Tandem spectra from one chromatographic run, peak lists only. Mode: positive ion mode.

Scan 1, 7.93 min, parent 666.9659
90.9761(133)
99.0846(302)
102.0664(170)
140.0727(206)
223.1000(147)
226.9448(179)
244.1677(160)
313.2309(408)
323.0861(179)
325.2000(289)
361.2708(142)
365.0770(137)
365.1328(325)
401.2031(165)
437.9326(156)
496.2689(151)
506.3710(151)
524.5063(215)
587.5724(179)
633.4292(151)
655.4449(133)
663.3939(160)
663.4581(678)
663.8596(133)
664.4083(215)
664.4607(380)
665.3608(165)
665.4357(999)

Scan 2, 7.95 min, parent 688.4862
117.0909(708)
133.0991(250)
169.0094(208)
175.1335(425)
186.1256(308)
215.1426(999)
216.9240(358)
221.1180(266)
226.9492(716)
233.1776(266)
244.2890(266)
248.2569(217)
273.1836(241)
305.2216(258)
312.3109(258)
313.2307(266)
336.3274(241)
338.1185(225)
405.2218(250)
437.2823(233)
479.2573(508)
498.2729(275)
553.2811(217)
553.3917(341)
685.4685(399)
685.8082(316)
686.4959(574)

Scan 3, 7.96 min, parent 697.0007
101.0958(197)
117.0921(677)
121.0589(210)
158.9637(210)
175.1348(210)
186.1315(375)
186.9145(210)
200.9446(355)
291.2024(322)
331.2089(217)
337.0955(342)
353.0836(322)
462.3003(269)
540.4707(256)
545.2585(210)
564.3745(204)
617.2324(328)
670.0350(223)
681.3387(263)
692.4365(230)
694.4374(237)
694.4905(348)
694.8020(217)
695.0096(243)
695.4786(283)
697.0015(999)

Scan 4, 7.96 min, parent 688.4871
81.0299(277)
87.0451(139)
99.0792(143)
117.0912(999)
151.0006(139)
175.1310(382)
186.1221(340)
215.1429(378)
216.9312(147)
233.1699(755)
291.2174(256)
293.1388(155)
313.2347(294)
391.2463(180)
479.2575(302)
480.2684(206)
487.3210(172)
497.2725(168)
498.2740(180)
576.5023(143)
585.3941(139)
667.8129(151)
685.4118(323)
685.4615(231)
685.9690(172)
686.4930(139)
686.5438(147)
686.9029(168)

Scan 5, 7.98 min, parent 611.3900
87.0443(131)
117.0847(27)
125.0627(30)
175.1275(34)
193.1271(45)
196.1058(32)
200.9469(56)
203.1281(52)
306.2112(42)
336.9275(39)
337.1116(47)
358.1848(27)
429.2772(35)
575.3280(26)
588.2576(31)
588.3818(37)
591.7461(38)
608.0386(78)
608.3661(64)
608.4050(35)
608.6685(33)
608.7053(30)
608.9229(34)
608.9539(39)
609.3412(37)
609.4159(143)
609.5197(35)
611.3882(999)

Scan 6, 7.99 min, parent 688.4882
99.0790(134)
117.0919(999)
157.1179(123)
175.1331(355)
186.1259(431)
187.1268(111)
215.1435(211)
226.9499(104)
233.1709(114)
244.1624(199)
255.1623(167)
261.1101(118)
273.1932(151)
302.2136(111)
331.2289(88)
371.2372(134)
423.2018(97)
447.3011(153)
487.3209(93)
497.2763(167)
505.3460(199)
531.3934(137)
597.3806(88)
620.4000(90)
633.2893(123)
679.4533(93)
685.4573(341)
686.5207(162)

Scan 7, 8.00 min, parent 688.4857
81.0318(393)
99.0791(197)
101.0878(104)
117.0908(747)
135.1011(115)
157.1026(147)
157.1196(119)
175.1292(483)
177.1129(104)
186.1249(575)
215.1434(999)
233.1738(532)
244.1674(422)
273.1910(459)
291.2146(231)
313.1961(115)
331.2288(113)
389.2420(104)
429.3025(139)
447.2966(176)
505.3314(102)
546.3770(108)
563.3935(100)
621.4102(141)
622.4352(143)
685.4613(145)
686.3090(102)
686.4753(168)

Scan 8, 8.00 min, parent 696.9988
117.0920(379)
125.0966(112)
175.0946(107)
175.1319(136)
186.1216(275)
197.1201(157)
215.1456(165)
236.2096(105)
244.1697(233)
273.1851(152)
302.2032(209)
313.1866(125)
331.2137(102)
371.2404(125)
389.2491(248)
445.2743(105)
447.2938(243)
505.3370(149)
563.3749(191)
621.4213(162)
626.3677(165)
679.4644(178)
688.4874(141)
693.4828(152)
694.4144(118)
694.7661(107)
695.4895(133)
697.0010(999)

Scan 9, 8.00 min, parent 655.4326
83.0873(29)
101.1009(31)
158.9615(29)
226.9473(26)
244.1658(34)
273.1985(30)
334.1379(26)
337.1045(103)
338.1056(162)
338.2720(27)
481.2581(27)
505.3264(28)
583.8501(40)
585.4120(129)
586.4180(152)
587.3984(31)
604.6469(27)
607.4016(101)
632.9330(48)
652.0658(73)
652.4110(29)
652.4935(31)
652.7370(64)
652.9497(45)
653.0643(54)
653.3976(43)
653.4630(63)
655.4346(999)

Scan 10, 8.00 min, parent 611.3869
87.0434(151)
88.0464(57)
157.1042(30)
200.9524(65)
202.2411(28)
203.1259(34)
255.1958(25)
261.1511(28)
309.1637(25)
355.3742(27)
368.8513(27)
399.2573(28)
415.1767(23)
421.2628(24)
515.0422(31)
521.5601(25)
561.3386(25)
574.8941(33)
576.8324(26)
588.8760(39)
605.4007(23)
608.3762(27)
608.7164(23)
608.9045(122)
609.0397(59)
609.3182(34)
609.4070(106)
611.3930(999)

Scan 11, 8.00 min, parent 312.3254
88.0735(76)
149.0579(220)
158.9614(48)
164.9264(50)
184.8542(57)
184.8948(65)
227.2246(38)
239.2359(45)
245.0858(57)
256.0833(86)
270.2902(100)
310.3150(79)
312.3283(999)

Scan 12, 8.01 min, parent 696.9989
117.0883(268)
157.1024(165)
175.1324(427)
186.1252(179)
213.1099(165)
215.1448(251)
244.1657(509)
273.1863(605)
302.2029(169)
331.2234(380)
337.1056(208)
365.1122(155)
389.2501(169)
416.2876(175)
418.2880(179)
445.2866(238)
563.3726(298)
586.4203(179)
621.4177(192)
622.4285(165)
661.4545(215)
679.4573(238)
688.9881(271)
692.6641(222)
694.5228(271)
695.4067(175)
695.4642(205)
697.0084(999)

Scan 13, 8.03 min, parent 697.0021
99.0795(142)
117.0906(321)
175.1305(127)
186.1280(181)
215.1456(230)
233.1720(103)
244.1686(512)
253.1839(157)
273.1882(370)
278.9911(137)
302.2010(108)
312.2931(152)
331.2207(215)
360.2542(198)
389.2579(198)
429.2723(115)
447.2968(284)
503.3174(115)
561.3671(100)
563.3812(108)
621.4102(115)
679.4337(108)
688.4891(247)
694.5214(110)
695.4756(113)
697.0042(999)

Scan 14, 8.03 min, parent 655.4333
181.1316(36)
187.8335(43)
226.9347(44)
226.9527(51)
227.1258(44)
337.1032(195)
338.1134(143)
339.1087(75)
365.1437(38)
411.1574(36)
553.7921(35)
577.4799(37)
579.9597(34)
585.4144(91)
586.3647(37)
603.3978(44)
619.9020(37)
632.4172(47)
632.9283(41)
652.0853(66)
652.4230(161)
652.7361(90)
652.9549(54)
653.0554(44)
653.0887(43)
653.1804(38)
653.4584(131)
655.4346(999)

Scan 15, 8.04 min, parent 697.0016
99.0820(234)
117.0889(410)
159.1349(137)
175.1327(564)
186.1249(561)
215.1460(504)
233.1738(142)
244.1627(340)
273.1813(400)
302.2095(199)
313.2042(129)
331.2082(169)
331.2328(219)
331.7377(154)
337.1003(132)
360.2404(132)
387.2485(139)
389.2652(157)
447.2912(196)
505.3376(219)
563.4004(147)
564.3770(152)
688.4818(373)
688.9833(134)
689.4872(311)
693.4614(214)
694.4570(204)
696.9953(999)

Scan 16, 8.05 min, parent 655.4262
87.0432(90)
171.1040(65)
186.9142(45)
226.9452(57)
261.1746(42)
305.1561(42)
311.2995(47)
337.1047(318)
338.0552(44)
338.1109(278)
339.1122(75)
447.2943(44)
563.3826(70)
585.4269(95)
586.4139(40)
589.1342(42)
590.3236(55)
608.3816(44)
626.8806(130)
632.4453(49)
639.9266(59)
652.4084(83)
652.7435(41)
652.9587(65)
653.3546(44)
653.3850(57)
653.4484(174)
655.4348(999)

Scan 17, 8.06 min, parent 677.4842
97.0526(51)
99.0829(62)
108.0849(60)
117.0895(102)
133.0952(88)
145.1240(51)
175.1342(99)
200.9611(73)
204.0776(66)
205.1517(53)
233.1737(223)
265.0753(79)
291.2171(95)
337.1068(549)
338.1050(91)
349.2651(82)
363.1806(55)
365.1352(999)
366.1079(77)
366.1374(203)
389.2375(51)
578.5726(55)
652.0673(51)
653.0736(57)
674.4359(113)
674.4813(77)
675.3892(51)
675.4879(123)

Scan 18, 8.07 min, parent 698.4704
99.0804(36)
115.0769(51)
117.0891(32)
158.9647(47)
175.1297(72)
186.1220(60)
214.1332(59)
215.1459(41)
216.9190(35)
226.9451(38)
244.1651(35)
272.1807(65)
273.1867(129)
331.2207(39)
362.9246(33)
389.2520(36)
430.9121(33)
447.2912(88)
475.2704(43)
563.3828(39)
679.4665(36)
688.5007(38)
688.9889(61)
695.4584(47)
695.5059(55)
695.9794(52)
696.4998(84)
698.4730(999)

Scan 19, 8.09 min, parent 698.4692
99.0809(18)
115.0730(24)
117.0900(26)
175.1318(46)
226.9508(42)
244.1581(17)
273.1852(26)
331.2249(22)
387.2301(29)
389.2156(19)
430.8974(19)
445.2738(29)
447.2947(22)
505.3298(29)
561.3307(24)
621.4222(30)
677.4388(26)
694.4685(18)
695.4743(65)
695.9890(46)
696.4958(52)
698.4677(999)

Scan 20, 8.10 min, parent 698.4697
115.0732(20)
117.0922(34)
132.0939(15)
186.1282(15)
215.1457(25)
226.9508(25)
243.1561(23)
301.2007(22)
331.2263(23)
337.1040(20)
365.1296(18)
389.2704(15)
447.2870(25)
475.3564(17)
505.3349(22)
621.4188(27)
688.5038(17)
694.4524(30)
695.4122(26)
695.4578(82)
695.5475(18)
695.7528(21)
695.9965(48)
696.4918(44)
696.9277(17)
698.4697(999)

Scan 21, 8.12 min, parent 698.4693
112.9734(19)
115.0760(21)
117.0962(29)
127.1533(16)
172.9492(15)
185.1181(33)
186.1202(21)
211.0939(16)
229.0515(31)
273.1870(17)
286.8364(19)
289.2577(16)
291.2363(17)
360.0419(17)
360.2475(26)
365.1361(32)
368.9993(16)
381.1159(18)
384.3218(18)
427.2579(17)
544.7235(17)
563.3271(16)
563.3704(23)
680.7163(20)
695.4315(42)
695.9837(60)
696.4913(29)
698.4688(999)

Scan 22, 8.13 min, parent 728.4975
99.0801(22)
117.0921(37)
125.0990(21)
159.1162(21)
184.8854(37)
215.1403(14)
223.1307(19)
244.1698(40)
273.2131(20)
291.2224(24)
337.1021(23)
427.3095(15)
685.4084(21)
685.4497(17)
692.9074(20)
724.4656(31)
724.6019(109)
724.9750(98)
725.3803(23)
725.4901(73)
725.6071(52)
725.8564(31)
726.0175(76)
726.1594(29)
726.5260(99)
726.6111(35)
726.9057(16)
728.4979(999)

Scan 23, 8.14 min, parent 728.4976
85.1000(10)
117.0918(20)
157.1243(11)
175.1312(24)
186.1223(16)
233.1764(21)
244.1647(43)
331.2065(18)
331.2406(11)
337.1027(11)
357.2726(19)
447.2849(11)
477.2116(11)
679.4777(10)
718.0376(10)
724.4728(19)
724.6095(66)
724.9740(44)
725.3951(16)
725.4797(20)
725.6191(36)
725.8380(13)
725.9606(19)
726.0198(67)
726.1629(16)
726.3857(10)
726.5281(49)
728.4979(999)

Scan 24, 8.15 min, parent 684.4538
87.0443(44)
101.0879(35)
115.0712(32)
117.0920(53)
177.1116(29)
185.1314(63)
186.1227(33)
200.1196(46)
206.1355(42)
212.1333(40)
229.1412(32)
316.2136(34)
325.2138(43)
394.9011(39)
396.2856(39)
503.3246(37)
505.3387(33)
554.3774(29)
563.3762(47)
581.4236(32)
648.8824(38)
661.4608(54)
680.9377(36)
681.4377(83)
681.9735(84)
682.4680(117)
682.5487(32)
684.4536(999)

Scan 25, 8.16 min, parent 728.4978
117.0920(10)
133.0827(8)
175.1319(17)
186.1233(12)
215.1439(12)
226.9488(10)
233.1746(18)
244.1657(20)
252.8727(8)
273.1914(8)
331.2261(9)
349.2434(10)
414.3077(12)
429.2768(9)
621.4370(9)
718.0013(15)
718.5112(15)
724.4663(25)
724.5900(15)
724.9655(40)
725.3929(8)
725.4786(29)
725.6025(15)
725.8420(18)
726.0200(53)
726.4279(11)
726.5149(77)
728.5005(999)

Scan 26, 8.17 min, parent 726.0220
101.0976(102)
115.0751(178)
117.0926(152)
118.0930(152)
175.1331(160)
233.1739(97)
235.1588(139)
254.8984(100)
255.1551(97)
273.1918(93)
291.2245(100)
302.2056(147)
332.2509(93)
505.3383(184)
519.2579(113)
563.3740(145)
593.3377(95)
621.3337(154)
679.4843(113)
698.4874(108)
718.0003(95)
723.2928(95)
723.3362(100)
723.3866(386)
723.4785(423)
723.6012(867)
724.4711(999)
726.0217(754)

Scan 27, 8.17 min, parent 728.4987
101.0969(13)
117.0920(23)
175.1322(10)
186.1241(10)
215.1460(9)
233.1777(6)
244.1647(9)
273.1861(19)
291.2193(6)
313.1933(7)
331.2246(10)
337.1060(7)
365.1405(12)
389.2563(8)
505.3312(14)
563.3862(6)
622.4271(6)
685.4484(6)
724.4694(16)
724.9729(35)
725.4265(8)
725.4741(17)
725.6021(6)
725.8182(10)
726.0180(37)
726.4653(11)
726.5242(35)
728.4996(999)

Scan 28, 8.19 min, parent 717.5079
81.0313(376)
99.0812(362)
101.0943(184)
115.0745(213)
117.0904(871)
118.0962(165)
157.1030(413)
175.1311(999)
186.1218(424)
215.1459(807)
233.1720(376)
235.1592(173)
244.1680(496)
302.2078(344)
302.7126(240)
313.2018(202)
314.1994(163)
331.2113(368)
389.2502(477)
447.2893(306)
448.2954(226)
505.3355(288)
563.3729(216)
621.4211(469)
679.4763(320)
684.9783(189)
715.4985(218)
717.5034(232)

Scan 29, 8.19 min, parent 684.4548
200.1236(44)
203.1249(22)
205.0784(21)
229.1456(49)
254.8979(21)
313.1990(34)
316.2023(26)
338.1089(24)
365.1315(51)
381.3748(50)
448.2974(24)
505.3446(36)
601.4070(29)
645.6293(22)
661.4507(27)
662.4658(23)
663.6340(29)
680.4359(24)
680.8344(22)
680.9387(43)
680.9749(26)
681.4146(65)
681.9515(56)
682.4185(22)
682.4638(61)
682.6517(26)
682.9494(35)
684.4515(999)

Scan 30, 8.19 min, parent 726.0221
87.0441(181)
117.0893(188)
175.1259(124)
215.1447(222)
233.1758(213)
235.1594(164)
244.1644(119)
291.2325(100)
302.2104(111)
371.2498(179)
389.2546(235)
447.2949(122)
505.3344(256)
561.3666(98)
621.3245(103)
621.4197(305)
679.4537(98)
717.5091(111)
718.0002(117)
718.5206(177)
722.4164(134)
722.4908(149)
723.3998(478)
723.5986(120)
724.3970(216)
724.4701(999)
726.0189(785)

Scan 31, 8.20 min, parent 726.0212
87.0426(79)
117.0897(195)
157.1207(91)
175.1340(95)
233.1736(243)
244.1610(112)
271.1559(74)
291.2212(72)
302.2022(96)
320.8661(72)
331.2223(101)
389.2465(174)
389.7876(72)
447.2942(131)
505.3353(162)
563.3801(122)
679.4724(100)
722.4832(120)
722.5933(119)
723.3917(290)
723.4955(136)
723.5913(98)
724.4005(187)
724.4668(999)
726.0176(564)

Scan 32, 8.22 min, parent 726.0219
101.0960(230)
117.0894(395)
175.1337(220)
186.1232(143)
215.1453(154)
233.1753(165)
244.1662(347)
273.1852(152)
302.2064(165)
389.2528(239)
447.2988(146)
487.3249(113)
505.3403(114)
561.3716(116)
563.3727(128)
603.4041(130)
717.4988(197)
718.0121(244)
722.5881(336)
723.3953(419)
723.4798(209)
723.5449(174)
723.5931(263)
724.3934(361)
724.4645(999)
726.0171(791)

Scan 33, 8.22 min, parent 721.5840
81.0312(185)
87.0421(121)
99.0781(122)
115.0735(140)
117.0936(200)
157.1216(175)
175.1324(161)
186.1234(259)
215.1402(204)
233.1737(213)
273.1879(237)
273.6975(113)
291.2155(95)
302.7078(124)
331.2087(188)
389.2471(111)
390.2517(86)
447.2948(364)
448.3023(137)
505.3372(283)
506.3289(94)
563.3777(167)
564.3802(142)
621.4124(188)
667.3276(100)
679.4495(205)
719.5183(129)
721.5863(999)

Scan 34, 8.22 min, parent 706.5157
87.0418(228)
101.0965(287)
108.0876(317)
137.1057(302)
157.1204(242)
166.1299(406)
175.1297(430)
184.8895(208)
195.1503(282)
204.1546(603)
222.8977(218)
226.9505(465)
233.1743(203)
261.1164(262)
262.1921(247)
365.1326(761)
366.1386(272)
533.2470(208)
652.3441(218)
671.9689(213)
702.4534(430)
702.9551(766)
703.4590(999)
703.5385(455)
703.6238(232)
703.6624(228)
704.4576(698)
704.5236(381)

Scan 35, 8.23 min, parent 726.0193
101.0970(79)
117.0900(303)
175.1299(102)
215.1495(172)
244.1597(237)
255.1582(81)
273.1844(96)
302.2071(188)
302.7090(123)
371.2412(126)
389.2540(106)
447.2985(142)
505.3313(214)
563.3739(194)
564.3794(123)
599.4233(86)
621.4201(224)
679.4622(147)
717.5032(128)
722.5879(472)
723.3883(463)
723.5016(134)
724.0364(75)
724.4031(277)
724.4697(999)
726.0198(498)

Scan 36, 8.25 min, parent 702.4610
89.0579(115)
115.0743(101)
138.1084(65)
158.9622(61)
175.1328(182)
199.0976(61)
221.0060(85)
233.1787(79)
262.1881(63)
276.9994(63)
291.2198(87)
293.2473(59)
313.0204(63)
337.1075(157)
359.2166(69)
365.1406(307)
376.2129(81)
517.3114(75)
519.7671(77)
647.4013(67)
698.9745(65)
699.4199(63)
699.4813(208)
699.7685(59)
699.9739(381)
700.4870(224)
700.7934(71)
702.4539(999)

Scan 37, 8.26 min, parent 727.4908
117.0911(54)
157.1241(19)
175.1310(30)
233.1733(73)
273.1908(56)
313.2029(27)
331.2320(47)
387.2421(29)
389.2509(19)
433.2586(23)
445.2554(18)
447.2928(22)
448.3195(19)
505.3349(50)
563.3707(27)
599.4346(35)
600.4297(22)
621.4203(27)
660.8132(19)
679.4662(30)
686.4548(22)
717.5151(47)
724.3911(36)
724.4661(200)
724.9749(146)
725.3699(20)
725.4849(65)
727.4917(999)

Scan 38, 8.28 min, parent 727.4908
81.0314(31)
115.0753(18)
175.1126(16)
175.1332(52)
186.1245(17)
215.1458(24)
231.1570(20)
273.1861(31)
302.2147(20)
387.2397(24)
446.6984(17)
447.2949(54)
468.2900(16)
505.3355(20)
599.4308(69)
600.4302(36)
621.4243(40)
661.4611(16)
691.4764(16)
699.4502(22)
724.3938(32)
724.4651(126)
724.9659(142)
725.4928(67)
725.8226(45)
725.8657(16)
725.9760(52)
727.4909(999)

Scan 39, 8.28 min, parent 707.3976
87.0434(25)
117.0903(27)
131.0369(29)
134.9917(24)
175.1308(38)
193.0179(26)
261.1641(27)
365.1360(208)
427.1591(29)
459.3282(38)
576.3137(26)
577.2810(26)
583.6567(24)
599.4360(27)
651.3378(77)
652.3389(60)
662.4357(33)
667.4118(29)
669.4330(54)
669.9276(46)
679.4596(29)
703.4496(29)
703.9625(45)
704.4734(40)
704.9705(31)
705.4420(33)
705.6140(29)
707.4016(999)

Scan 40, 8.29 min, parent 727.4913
101.0871(14)
115.0762(16)
117.0923(43)
215.1458(21)
233.1754(16)
244.1669(18)
273.1867(28)
274.1922(14)
337.1098(99)
365.1388(14)
387.2339(14)
413.2631(15)
445.2722(16)
505.3352(21)
599.4270(50)
679.4680(18)
691.9742(14)
692.9600(19)
717.5041(16)
724.3909(16)
724.4616(58)
724.8721(15)
725.0001(66)
725.1481(15)
725.4223(23)
725.5013(64)
725.8374(43)
727.4918(999)

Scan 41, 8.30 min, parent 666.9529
81.0295(104)
87.0454(365)
90.9774(78)
203.1217(78)
229.1443(80)
291.2113(84)
311.2931(89)
322.2321(69)
365.1331(185)
399.2279(93)
562.3929(75)
599.2860(84)
599.4324(999)
600.4340(377)
601.4428(127)
621.4153(95)
622.4193(144)
631.4571(69)
636.4087(73)
646.4342(93)
663.4221(151)
663.4744(263)
664.4542(82)
664.5034(80)
664.9277(84)
665.3712(73)
665.4368(138)
666.9579(337)

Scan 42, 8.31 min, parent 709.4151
117.0903(20)
118.0946(20)
192.2270(19)
200.1267(24)
200.9598(17)
258.1629(24)
337.1061(95)
365.1383(96)
366.1376(40)
367.1706(23)
414.2696(18)
523.2207(31)
551.2894(18)
579.2758(60)
621.4193(32)
651.3182(20)
652.3713(18)
653.3419(74)
654.3446(21)
680.9651(18)
690.9749(22)
706.3946(26)
706.4692(75)
706.9747(51)
707.3101(20)
707.3997(231)
707.4771(80)
709.4139(999)

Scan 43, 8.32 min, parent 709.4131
87.0433(17)
157.1193(17)
226.9503(26)
259.1629(16)
338.1065(18)
365.1329(81)
366.1367(22)
505.2772(20)
505.3557(21)
551.2835(17)
579.2762(25)
597.2922(29)
651.2951(18)
651.3419(41)
652.3246(20)
653.3517(60)
654.3545(30)
690.9700(33)
705.8607(17)
706.4633(44)
706.9717(22)
707.1467(20)
707.4013(404)
707.5306(20)
709.4147(999)

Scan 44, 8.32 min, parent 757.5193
90.9775(8)
117.0905(17)
175.1339(22)
184.0681(12)
184.8931(14)
186.1233(17)
215.1447(13)
216.9200(8)
233.1709(20)
252.8780(9)
273.1835(19)
365.1347(39)
366.1420(12)
367.1373(9)
371.2387(9)
389.2467(18)
458.2971(8)
503.3284(11)
505.3375(11)
604.4415(15)
727.4832(10)
754.4609(21)
754.5604(68)
755.0443(51)
755.4509(9)
755.5463(71)
757.5215(999)

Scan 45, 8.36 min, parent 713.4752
87.0469(41)
99.0809(19)
101.0960(18)
158.9637(19)
184.9000(24)
200.1206(18)
239.8518(19)
258.1681(18)
261.1622(25)
273.1940(19)
345.2339(22)
353.1131(20)
414.3101(19)
445.2666(26)
447.2933(19)
546.1430(22)
563.3768(37)
690.4742(52)
691.0013(26)
709.4054(29)
709.9708(55)
710.2339(24)
710.4244(70)
710.4744(42)
711.0022(45)
711.4257(32)
711.4924(67)
713.4734(999)

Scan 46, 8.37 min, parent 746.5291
99.0788(117)
101.0949(59)
117.0913(237)
157.1189(50)
175.1319(134)
186.1252(123)
215.1468(285)
226.9472(46)
233.1728(109)
244.1685(260)
273.1859(177)
302.2069(123)
306.2068(45)
313.2016(117)
331.2294(52)
380.2503(44)
389.2524(84)
447.2910(87)
496.3413(57)
505.3267(104)
563.3682(105)
621.4189(49)
679.4642(176)
737.5097(119)
744.4897(74)
744.8442(999)
745.0247(48)
746.5241(83)

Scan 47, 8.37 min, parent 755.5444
81.0315(169)
99.0799(250)
101.0975(159)
117.0905(163)
157.1033(163)
175.1321(388)
215.1459(223)
244.1652(240)
273.1830(128)
302.1981(136)
320.2482(120)
389.2507(211)
445.2775(138)
447.2901(312)
505.3342(429)
563.3760(291)
564.3723(118)
621.4176(202)
679.4528(260)
738.5032(126)
746.5339(180)
747.0339(122)
751.5209(149)
752.5325(128)
753.4979(244)
755.5375(999)

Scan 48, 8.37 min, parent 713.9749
87.0414(52)
99.0761(23)
117.0903(68)
185.1197(24)
200.1191(31)
209.0770(22)
226.9509(22)
233.1822(28)
244.1651(23)
273.1896(22)
360.3343(22)
371.2404(24)
385.2237(23)
477.1729(22)
589.3619(37)
623.4164(23)
661.9434(24)
680.9397(34)
690.4702(65)
690.9780(40)
691.4692(27)
710.4129(66)
710.9793(29)
711.4141(33)
711.4624(55)
711.5118(37)
712.4728(264)
713.9768(999)

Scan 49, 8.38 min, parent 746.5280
81.0317(132)
99.0800(133)
101.0965(55)
115.0751(84)
117.0905(291)
157.1092(58)
157.1221(78)
175.1317(169)
186.1242(298)
215.1449(192)
233.1736(89)
244.1658(282)
273.1892(147)
302.2061(121)
331.2251(72)
389.2518(190)
447.2988(153)
505.3335(129)
563.3789(85)
564.3762(53)
679.4571(135)
737.4982(131)
738.5094(65)
743.5260(54)
743.8729(54)
744.5020(100)
744.8453(999)
746.5266(89)

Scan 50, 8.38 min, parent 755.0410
117.0895(474)
175.1346(174)
233.1784(190)
273.1865(282)
302.2124(446)
313.1976(197)
331.2262(353)
360.2457(166)
365.1426(207)
389.2538(336)
429.2781(213)
447.2946(353)
505.3460(302)
561.3596(184)
563.3781(322)
621.4236(276)
622.4244(182)
677.4463(164)
679.4555(150)
737.5062(172)
746.5221(227)
747.0383(172)
753.4982(274)
755.0469(999)

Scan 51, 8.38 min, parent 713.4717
81.0314(30)
140.0659(30)
200.1214(51)
205.1628(28)
216.9249(31)
226.9538(39)
242.8476(55)
258.1711(30)
313.1950(30)
342.2251(29)
351.1991(35)
368.7794(40)
419.2957(40)
442.9108(30)
473.1802(36)
660.4412(36)
690.4721(49)
690.9818(80)
691.4891(68)
693.4513(30)
697.3679(29)
709.4689(58)
710.4324(85)
710.9926(63)
711.4273(69)
711.5189(38)
711.5614(33)
713.4736(999)

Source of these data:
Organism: Homo sapiens
Acquired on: maXis
Study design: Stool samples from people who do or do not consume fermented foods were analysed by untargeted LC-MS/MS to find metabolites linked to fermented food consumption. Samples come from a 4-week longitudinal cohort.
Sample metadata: material: feces
Dataset: Danone fermentation study
Keywords: fecal, fermentation, fermented foods
